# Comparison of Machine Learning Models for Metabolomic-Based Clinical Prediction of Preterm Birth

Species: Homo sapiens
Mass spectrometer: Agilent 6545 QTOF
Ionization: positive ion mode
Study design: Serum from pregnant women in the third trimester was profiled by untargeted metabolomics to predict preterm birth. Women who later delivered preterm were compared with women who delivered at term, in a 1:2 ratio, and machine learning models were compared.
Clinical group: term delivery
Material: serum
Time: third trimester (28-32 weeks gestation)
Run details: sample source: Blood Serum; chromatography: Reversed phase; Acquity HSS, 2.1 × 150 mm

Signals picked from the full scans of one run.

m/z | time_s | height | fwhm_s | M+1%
246.130 | 350 | 9.2e2 | 4 | 32
341.190 | 350 | 6.1e2 | 4 | -
281.098 | 350 | 2.6e3 | 5 | -
273.071 | 350 | 1.9e3 | 4 | -
217.086 | 350 | 8.8e2 | 4 | -
301.144 | 350 | 5.6e2 | 4 | -
313.148 | 351 | 3.2e3 | 4 | 34
202.113 | 351 | 3.0e3 | 4 | 27
212.098 | 351 | 2.7e3 | 4 | 19
235.092 | 351 | 2.1e3 | 7 | -
311.146 | 351 | 1.0e3 | 6 | -
332.120 | 351 | 9.3e2 | 5 | -
331.617 | 351 | 6.4e2 | 5 | -
303.080 | 351 | 6.3e2 | 4 | -
291.052 | 351 | 4.4e3 | 4 | -
297.172 | 351 | 3.9e3 | 3 | 37
307.157 | 351 | 3.3e3 | 4 | 29
425.212 | 351 | 2.9e3 | 3 | 17
321.121 | 351 | 2.6e3 | 3 | 13
343.067 | 351 | 2.5e3 | 4 | -
155.038 | 351 | 1.9e3 | 5 | -
223.049 | 351 | 1.9e3 | 4 | -
419.194 | 351 | 1.9e3 | 4 | 20
219.090 | 351 | 1.7e3 | 4 | 30
229.076 | 351 | 1.7e3 | 5 | -
297.061 | 351 | 1.5e3 | 4 | -
107.966 | 351 | 1.3e3 | 4 | -
360.057 | 351 | 1.2e3 | 3 | -
217.589 | 351 | 9.4e2 | 4 | -
345.158 | 351 | 8.7e2 | 4 | -
456.140 | 351 | 7.5e2 | 3 | -
131.929 | 351 | 7.4e2 | 5 | -
432.163 | 351 | 6.3e2 | 3 | -
469.192 | 351 | 5.4e2 | 3 | -
220.086 | 351 | 5.3e2 | 3 | -
205.083 | 351 | 3.6e3 | 7 | 16
71.086 | 351 | 1.8e3 | 8 | -
263.057 | 351 | 1.1e3 | 4 | -
117.091 | 351 | 1.0e3 | 4 | -
403.228 | 351 | 9.4e2 | 4 | -
327.143 | 351 | 5.9e2 | 6 | -
324.137 | 352 | 8.9e2 | 3 | 46
245.047 | 352 | 7.4e2 | 4 | -
231.105 | 352 | 5.4e2 | 7 | -
273.109 | 352 | 1.0e3 | 4 | -
203.108 | 352 | 6.3e2 | 4 | -
296.155 | 352 | 5.8e2 | 5 | -
203.065 | 352 | 1.4e3 | 3 | -
302.156 | 352 | 5.4e2 | 6 | -
375.234 | 353 | 3.4e3 | 8 | 16
237.109 | 353 | 2.3e3 | 10 | 16
161.065 | 353 | 1.4e3 | 8 | -
582.352 | 353 | 6.7e2 | 8 | -
172.028 | 353 | 1.9e3 | 9 | -
196.131 | 353 | 7.1e2 | 4 | -
112.991 | 353 | 6.0e2 | 10 | -
241.104 | 354 | 4.0e3 | 4 | -
329.193 | 354 | 2.7e3 | 5 | -
283.151 | 354 | 2.3e3 | 5 | 14
274.142 | 354 | 1.7e3 | 3 | -
290.044 | 354 | 9.5e2 | 9 | -
357.158 | 354 | 6.5e2 | 3 | -
581.349 | 354 | 2.8e3 | 8 | -
274.658 | 354 | 2.2e3 | 3 | 34
404.195 | 354 | 1.1e3 | 3 | -
173.053 | 354 | 9.0e2 | 3 | -
417.178 | 354 | 6.1e2 | 3 | -
285.066 | 354 | 5.3e2 | 8 | -
179.599 | 354 | 2.5e3 | 3 | 27
219.098 | 354 | 1.1e3 | 4 | -
129.091 | 354 | 1.1e3 | 4 | -
263.126 | 354 | 9.0e2 | 16 | -
289.096 | 354 | 6.7e2 | 3 | -
214.075 | 354 | 6.5e2 | 4 | -
105.051 | 355 | 1.5e3 | 4 | -
136.056 | 355 | 1.5e3 | 9 | -
125.095 | 355 | 9.9e2 | 4 | -
253.104 | 355 | 7.6e2 | 9 | -
179.083 | 355 | 7.3e2 | 3 | -
181.122 | 355 | 5.9e2 | 4 | -
465.247 | 355 | 5.8e2 | 3 | -
156.138 | 355 | 1.0e3 | 4 | -
84.538 | 355 | 6.3e2 | 3 | -
165.089 | 355 | 5.3e2 | 7 | -
363.272 | 355 | 1.3e3 | 2 | -
200.112 | 355 | 5.6e2 | 3 | -
251.125 | 356 | 2.7e3 | 9 | 12
355.126 | 356 | 2.4e3 | 3 | 18
551.302 | 356 | 6.7e2 | 8 | -
229.141 | 356 | 1.4e3 | 4 | -
301.117 | 356 | 6.2e2 | 4 | -
161.096 | 356 | 5.7e2 | 4 | -
179.105 | 357 | 1.6e3 | 4 | -
273.167 | 357 | 1.5e3 | 4 | -
279.156 | 357 | 3.1e3 | 8 | -
223.130 | 358 | 3.0e3 | 4 | -
293.136 | 358 | 2.4e3 | 5 | -
625.375 | 358 | 1.8e3 | 7 | 25
374.214 | 358 | 1.2e3 | 5 | -
152.016 | 358 | 1.8e3 | 3 | -
327.177 | 359 | 8.2e2 | 5 | -
139.112 | 359 | 7.7e2 | 4 | -
287.182 | 359 | 2.3e3 | 5 | 15
209.078 | 360 | 1.2e3 | 4 | -
144.138 | 360 | 2.3e3 | 3 | -
310.200 | 360 | 7.7e2 | 3 | -
224.127 | 360 | 7.0e2 | 7 | -
343.171 | 361 | 5.4e2 | 10 | -
346.196 | 361 | 6.8e2 | 8 | -
288.216 | 362 | 1.4e3 | 3 | -
669.401 | 362 | 9.8e2 | 7 | -
295.151 | 362 | 3.1e3 | 5 | -
257.136 | 362 | 9.7e2 | 8 | -
280.018 | 362 | 9.1e2 | 4 | -
217.047 | 362 | 5.6e2 | 3 | -
149.023 | 363 | 2.1e3 | 4 | -
464.290 | 363 | 1.3e3 | 9 | -
239.029 | 363 | 6.8e2 | 3 | -
181.122 | 363 | 7.1e2 | 4 | -
223.094 | 365 | 1.1e3 | 17 | -
177.148 | 365 | 1.0e3 | 4 | -
108.051 | 365 | 5.7e2 | 3 | -
309.130 | 365 | 1.3e3 | 5 | -
261.108 | 366 | 2.0e3 | 5 | -
143.054 | 366 | 9.1e2 | 4 | -
291.118 | 366 | 2.1e3 | 8 | -
163.568 | 366 | 1.5e3 | 4 | -
247.153 | 366 | 1.4e3 | 4 | -
368.208 | 366 | 8.0e2 | 8 | -
313.161 | 366 | 9.3e2 | 8 | -
244.026 | 366 | 6.2e2 | 3 | -
251.125 | 367 | 3.7e3 | 4 | 13
236.126 | 367 | 1.6e3 | 3 | -
317.192 | 367 | 8.7e2 | 3 | -
239.162 | 367 | 2.3e3 | 4 | -
142.122 | 367 | 7.8e2 | 6 | -
319.115 | 367 | 1.1e3 | 4 | -
253.104 | 367 | 6.3e2 | 6 | -
283.151 | 368 | 3.6e3 | 5 | 16
255.120 | 368 | 2.1e3 | 4 | -
178.087 | 368 | 2.2e3 | 3 | -
271.150 | 369 | 2.1e3 | 4 | 15
277.104 | 369 | 9.1e2 | 4 | -
254.144 | 369 | 6.3e2 | 8 | -
275.125 | 369 | 5.7e2 | 38 | -
390.221 | 369 | 8.4e2 | 7 | -
204.099 | 370 | 3.8e3 | 3 | 12
202.099 | 370 | 1.5e3 | 3 | -
225.110 | 370 | 8.7e2 | 9 | -
224.081 | 370 | 6.2e2 | 3 | -
433.239 | 370 | 5.8e2 | 11 | -
182.118 | 370 | 5.6e2 | 3 | -
285.096 | 371 | 1.3e3 | 3 | -
296.149 | 371 | 5.5e2 | 6 | -
412.234 | 371 | 5.7e2 | 7 | -
125.096 | 372 | 1.1e3 | 4 | -
552.342 | 372 | 1.1e3 | 9 | -
233.076 | 372 | 5.9e2 | 4 | -
303.120 | 372 | 1.6e3 | 4 | -
347.159 | 372 | 9.1e2 | 4 | -
211.094 | 373 | 1.6e3 | 4 | -
277.141 | 373 | 2.9e3 | 13 | 15
477.266 | 373 | 6.5e2 | 10 | -
123.116 | 373 | 5.4e2 | 8 | -
209.114 | 373 | 2.9e3 | 4 | 12
325.161 | 374 | 8.7e2 | 9 | -
211.133 | 374 | 7.6e2 | 4 | -
361.219 | 374 | 6.6e2 | 3 | -
209.078 | 374 | 1.5e3 | 4 | -
236.128 | 375 | 2.1e3 | 3 | -
265.189 | 375 | 5.5e2 | 3 | -
357.187 | 375 | 2.5e3 | 3 | 14
241.141 | 375 | 1.7e3 | 5 | -
302.232 | 375 | 1.2e3 | 3 | -
595.365 | 376 | 4.0e3 | 8 | 24
305.135 | 376 | 1.1e3 | 5 | -
239.162 | 376 | 2.8e3 | 4 | 12
237.109 | 376 | 2.3e3 | 5 | -
231.099 | 376 | 1.9e3 | 7 | -
180.048 | 376 | 1.6e3 | 3 | -
341.192 | 376 | 6.2e2 | 3 | -
197.078 | 377 | 2.2e3 | 4 | -
183.149 | 377 | 1.2e3 | 4 | -
225.146 | 378 | 9.3e2 | 4 | -
521.291 | 378 | 6.6e2 | 9 | -
264.157 | 378 | 1.1e3 | 5 | -
249.109 | 379 | 2.2e3 | 4 | 15
289.102 | 379 | 1.2e3 | 5 | -
639.391 | 379 | 2.7e3 | 8 | 26
223.094 | 379 | 1.7e3 | 8 | -
227.127 | 379 | 1.6e3 | 5 | -
105.033 | 379 | 1.0e3 | 4 | -
255.120 | 380 | 2.9e3 | 4 | -
242.175 | 380 | 1.2e3 | 3 | -
261.110 | 380 | 2.6e3 | 7 | -
565.318 | 380 | 6.8e2 | 9 | -
235.130 | 381 | 3.2e3 | 8 | -
326.982 | 381 | 6.1e2 | 4 | -
363.216 | 381 | 7.0e2 | 3 | -
117.069 | 381 | 5.9e2 | 3 | -
683.417 | 382 | 1.4e3 | 8 | 36
353.203 | 382 | 1.2e3 | 7 | 32
208.075 | 383 | 1.6e3 | 3 | 26
399.177 | 383 | 8.3e2 | 4 | -
209.115 | 383 | 2.4e3 | 5 | -
299.146 | 383 | 1.4e3 | 4 | -
235.094 | 384 | 3.0e3 | 4 | 11
252.156 | 384 | 1.1e3 | 4 | -
609.344 | 384 | 5.3e2 | 10 | -
279.156 | 384 | 4.2e3 | 10 | 15
190.086 | 384 | 2.7e3 | 3 | -
222.146 | 384 | 1.9e3 | 8 | -
130.065 | 384 | 1.6e3 | 3 | -
265.141 | 385 | 1.6e3 | 6 | -
375.216 | 385 | 1.4e3 | 9 | 38
157.077 | 385 | 1.3e3 | 4 | -
197.115 | 385 | 8.4e2 | 4 | -
727.443 | 385 | 7.4e2 | 8 | -
135.033 | 385 | 5.7e2 | 2 | -
357.188 | 385 | 3.9e3 | 3 | 13
113.963 | 385 | 4.5e3 | 90 | -
351.177 | 385 | 9.2e2 | 7 | -
265.104 | 385 | 8.5e2 | 12 | -
242.114 | 386 | 6.4e2 | 4 | -
155.038 | 386 | 5.7e2 | 4 | -
202.082 | 386 | 5.6e2 | 3 | -
252.123 | 386 | 3.4e3 | 3 | -
255.193 | 386 | 1.8e3 | 3 | -
257.034 | 386 | 8.0e2 | 3 | -
196.065 | 386 | 5.3e2 | 3 | -
337.162 | 386 | 1.9e3 | 4 | 17
121.088 | 386 | 1.1e3 | 4 | -
212.037 | 386 | 8.0e2 | 3 | -
136.112 | 387 | 6.2e2 | 4 | -
397.229 | 387 | 1.4e3 | 8 | -
195.099 | 388 | 1.8e3 | 5 | -
297.166 | 388 | 6.1e2 | 24 | -
243.157 | 388 | 2.5e3 | 6 | 14
245.131 | 388 | 5.6e2 | 4 | -
341.193 | 388 | 8.5e2 | 5 | -
397.731 | 388 | 5.9e2 | 8 | -
191.104 | 389 | 4.1e3 | 16 | 13
279.120 | 389 | 1.1e3 | 11 | -
329.156 | 389 | 9.7e2 | 8 | -
246.243 | 389 | 2.7e3 | 4 | 16
433.276 | 389 | 1.8e3 | 8 | 24
419.242 | 390 | 1.2e3 | 8 | 47
241.177 | 390 | 9.0e2 | 3 | -
241.104 | 390 | 9.6e2 | 4 | -
339.177 | 391 | 6.1e2 | 11 | -
302.031 | 392 | 1.5e3 | 3 | -
238.178 | 392 | 9.5e2 | 3 | -
304.028 | 392 | 8.9e2 | 4 | -
214.144 | 392 | 7.1e2 | 4 | -
477.302 | 392 | 2.9e3 | 9 | 21
219.175 | 392 | 1.3e3 | 3 | -
323.182 | 393 | 1.0e3 | 5 | -
314.232 | 393 | 1.0e3 | 6 | -
441.255 | 393 | 9.4e2 | 8 | 42
287.183 | 393 | 9.3e2 | 9 | -
432.256 | 393 | 1.6e3 | 5 | -
294.168 | 394 | 5.6e2 | 4 | -
297.130 | 394 | 2.5e3 | 4 | 16
193.120 | 394 | 1.9e3 | 7 | -
107.085 | 394 | 7.5e2 | 17 | -
219.099 | 395 | 1.1e3 | 4 | -
106.065 | 395 | 6.6e2 | 4 | -
521.328 | 395 | 3.8e3 | 9 | -
227.104 | 395 | 1.4e3 | 4 | -
347.159 | 395 | 5.8e2 | 4 | -
329.192 | 395 | 6.1e2 | 9 | -
281.172 | 395 | 5.3e2 | 20 | -
122.096 | 396 | 4.3e3 | 5 | -
463.269 | 396 | 7.3e2 | 8 | -
120.081 | 396 | 6.4e2 | 4 | -
263.125 | 396 | 3.5e3 | 6 | 13
144.139 | 396 | 1.9e3 | 4 | -
211.133 | 396 | 7.5e2 | 7 | -
268.123 | 396 | 6.5e2 | 5 | -
387.234 | 396 | 1.7e3 | 6 | -
206.117 | 396 | 1.1e3 | 3 | -
160.112 | 396 | 9.9e2 | 3 | -
522.332 | 396 | 9.3e2 | 9 | -
178.122 | 396 | 8.4e2 | 5 | -
273.109 | 396 | 8.3e2 | 4 | -
311.109 | 397 | 1.3e3 | 3 | -
208.133 | 397 | 6.7e2 | 4 | -
565.354 | 397 | 4.0e3 | 9 | -
261.169 | 397 | 9.6e2 | 3 | -
305.135 | 397 | 9.5e2 | 8 | -
285.166 | 398 | 2.4e3 | 4 | 11
170.575 | 398 | 6.1e2 | 4 | -
263.161 | 398 | 3.8e3 | 3 | -
331.208 | 398 | 1.4e3 | 8 | 19
243.158 | 398 | 1.3e3 | 7 | -
214.143 | 398 | 8.3e2 | 3 | -
566.358 | 398 | 9.1e2 | 10 | -
369.141 | 400 | 6.0e2 | 5 | -
609.381 | 400 | 3.8e3 | 9 | 24
401.168 | 400 | 2.4e3 | 3 | 19
231.099 | 400 | 6.3e2 | 6 | -
142.562 | 401 | 2.0e3 | 3 | -
109.101 | 401 | 1.8e3 | 4 | -
289.096 | 401 | 9.5e2 | 4 | -
131.002 | 401 | 5.9e2 | 4 | -
188.000 | 401 | 5.3e2 | 3 | -
311.146 | 401 | 1.4e3 | 5 | -
227.126 | 401 | 1.4e3 | 4 | -
205.084 | 401 | 1.3e3 | 15 | -
183.101 | 402 | 4.2e3 | 13 | -
653.407 | 402 | 3.1e3 | 8 | 28
123.081 | 402 | 2.6e3 | 15 | -
170.154 | 402 | 1.2e3 | 3 | -
313.161 | 402 | 4.0e3 | 5 | 16
360.211 | 403 | 1.8e3 | 9 | -
271.115 | 403 | 2.1e3 | 5 | 13
96.960 | 403 | 5.8e2 | 57 | -
119.086 | 403 | 5.7e2 | 4 | -
375.234 | 404 | 1.8e3 | 5 | 21
741.458 | 405 | 9.1e2 | 9 | -
209.164 | 405 | 6.4e2 | 3 | -
360.712 | 405 | 5.5e2 | 10 | -
208.133 | 405 | 1.7e3 | 4 | -
238.142 | 405 | 6.1e2 | 2 | -
697.433 | 405 | 1.7e3 | 8 | 31
382.224 | 406 | 2.2e3 | 10 | -
253.177 | 406 | 6.8e2 | 4 | -
301.162 | 406 | 6.5e2 | 7 | -
269.172 | 406 | 9.4e2 | 5 | -
579.334 | 406 | 5.9e2 | 9 | -
297.130 | 406 | 1.5e3 | 4 | -
177.089 | 406 | 7.9e2 | 5 | -
261.109 | 407 | 4.3e3 | 4 | 13
382.726 | 407 | 8.1e2 | 8 | -
237.146 | 407 | 3.5e3 | 5 | 15
404.237 | 407 | 2.2e3 | 9 | 40
226.974 | 407 | 8.9e2 | 3 | -
785.484 | 407 | 5.5e2 | 9 | -
193.120 | 408 | 1.4e3 | 4 | -
419.260 | 408 | 1.2e3 | 6 | -
257.171 | 408 | 9.1e2 | 4 | -
334.237 | 408 | 1.5e3 | 3 | 25
112.059 | 408 | 7.9e2 | 3 | -
251.125 | 408 | 1.9e3 | 5 | 13
267.120 | 409 | 2.1e3 | 4 | 17
131.541 | 409 | 6.8e2 | 4 | -
249.146 | 409 | 1.6e3 | 4 | -
155.107 | 409 | 7.0e2 | 7 | -
210.146 | 410 | 2.3e3 | 3 | -
231.099 | 410 | 1.8e3 | 4 | -
323.182 | 410 | 1.2e3 | 4 | -
126.549 | 410 | 1.1e3 | 4 | -
217.081 | 410 | 1.1e3 | 3 | -
234.111 | 410 | 7.3e2 | 3 | -
345.188 | 410 | 5.9e2 | 5 | -
426.250 | 410 | 1.9e3 | 8 | 41
188.164 | 410 | 1.1e3 | 3 | -
213.112 | 410 | 1.1e3 | 4 | -
463.286 | 410 | 6.6e2 | 9 | -
339.177 | 410 | 6.2e2 | 7 | -
235.094 | 411 | 7.8e2 | 5 | -
448.264 | 411 | 1.6e3 | 9 | -
311.146 | 411 | 1.5e3 | 8 | -
219.174 | 412 | 1.0e3 | 3 | -
132.004 | 413 | 1.4e3 | 87 | -
470.276 | 413 | 1.2e3 | 9 | -
448.765 | 413 | 8.4e2 | 8 | 33
205.120 | 413 | 3.4e3 | 4 | 13
315.177 | 413 | 2.9e3 | 3 | 15
389.213 | 413 | 8.9e2 | 9 | -
347.159 | 413 | 6.8e2 | 3 | -
242.176 | 413 | 5.4e2 | 5 | -
369.141 | 414 | 1.9e3 | 4 | 21
264.158 | 414 | 1.7e3 | 4 | -
492.290 | 414 | 8.5e2 | 10 | 67
319.117 | 414 | 5.9e2 | 3 | -
301.198 | 415 | 3.2e3 | 6 | 18
259.054 | 415 | 1.1e3 | 4 | -
447.271 | 415 | 9.5e2 | 6 | -
223.130 | 415 | 7.4e2 | 10 | -
470.778 | 415 | 6.2e2 | 8 | -
219.097 | 415 | 8.1e2 | 5 | -
514.302 | 415 | 7.9e2 | 8 | 50
180.138 | 415 | 6.9e2 | 3 | -
251.103 | 415 | 6.4e2 | 6 | -
146.565 | 415 | 5.7e2 | 7 | -
230.175 | 415 | 3.4e3 | 4 | 13
202.120 | 415 | 9.4e2 | 3 | -
255.164 | 415 | 7.0e2 | 6 | -
411.227 | 415 | 5.6e2 | 10 | -
112.036 | 415 | 5.6e2 | 5 | -
241.075 | 416 | 3.0e3 | 3 | 12
271.151 | 416 | 2.0e3 | 4 | -
449.211 | 416 | 1.4e3 | 2 | 17
125.096 | 416 | 1.3e3 | 4 | -
222.102 | 416 | 1.2e3 | 3 | -
298.073 | 416 | 1.0e3 | 3 | -
132.549 | 416 | 1.0e3 | 4 | -
137.096 | 416 | 9.5e2 | 6 | -
289.141 | 416 | 8.5e2 | 9 | -
